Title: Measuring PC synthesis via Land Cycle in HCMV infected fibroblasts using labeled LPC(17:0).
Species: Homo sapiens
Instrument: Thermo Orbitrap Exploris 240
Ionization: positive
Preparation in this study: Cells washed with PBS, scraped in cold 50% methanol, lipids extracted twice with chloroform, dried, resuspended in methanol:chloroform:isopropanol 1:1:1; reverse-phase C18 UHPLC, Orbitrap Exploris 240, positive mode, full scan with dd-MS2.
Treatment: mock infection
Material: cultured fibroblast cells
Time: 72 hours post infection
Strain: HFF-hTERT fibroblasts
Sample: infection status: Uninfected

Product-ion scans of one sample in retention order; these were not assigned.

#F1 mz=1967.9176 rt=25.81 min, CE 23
255.874 78
378.670 82
438.197 84
467.404 74
649.806 77
754.422 80
1132.828 80
1431.007 100

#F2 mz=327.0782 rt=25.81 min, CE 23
55.908 20
83.994 20
98.858 23
327.078 100

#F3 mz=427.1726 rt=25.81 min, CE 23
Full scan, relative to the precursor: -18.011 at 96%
65.015 18
104.072 23
124.165 20
247.047 17
304.732 18
334.662 21
427.172 100

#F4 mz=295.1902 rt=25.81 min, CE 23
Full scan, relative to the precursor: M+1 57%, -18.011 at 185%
51.007 85
63.239 95
81.278 93
96.402 86
164.921 95
181.590 100

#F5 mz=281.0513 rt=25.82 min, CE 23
100.988 45
149.820 44
180.124 43
194.814 48
243.177 46
281.051 100

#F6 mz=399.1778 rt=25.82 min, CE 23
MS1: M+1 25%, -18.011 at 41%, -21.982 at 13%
52.996 3
53.078 2
98.124 2
102.939 2
135.166 2
399.178 100

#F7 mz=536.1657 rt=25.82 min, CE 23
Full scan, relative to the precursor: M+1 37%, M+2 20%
72.888 17
76.038 15
108.908 14
124.871 15
169.995 17
220.982 15
281.051 22
299.062 100
302.837 14
315.879 16
335.832 14
415.034 34
503.108 40

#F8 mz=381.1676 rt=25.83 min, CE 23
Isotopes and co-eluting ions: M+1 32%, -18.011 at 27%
56.878 7
73.613 6
113.239 8
132.031 7
156.170 7
164.498 8
175.316 7
203.445 6
381.168 100

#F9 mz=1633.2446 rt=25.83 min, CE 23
163.521 88
228.935 99
237.029 99
386.591 100
1043.087 90

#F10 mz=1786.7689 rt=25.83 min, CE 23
245.530 81
348.526 88
510.295 100
1433.855 83

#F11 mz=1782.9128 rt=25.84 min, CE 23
228.016 77
231.919 100
378.599 96
545.267 87
674.301 98
752.197 85
761.321 88
867.365 79
900.555 84

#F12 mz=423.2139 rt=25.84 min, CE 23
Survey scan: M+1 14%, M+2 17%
104.124 100
154.193 82
160.119 77
187.886 75
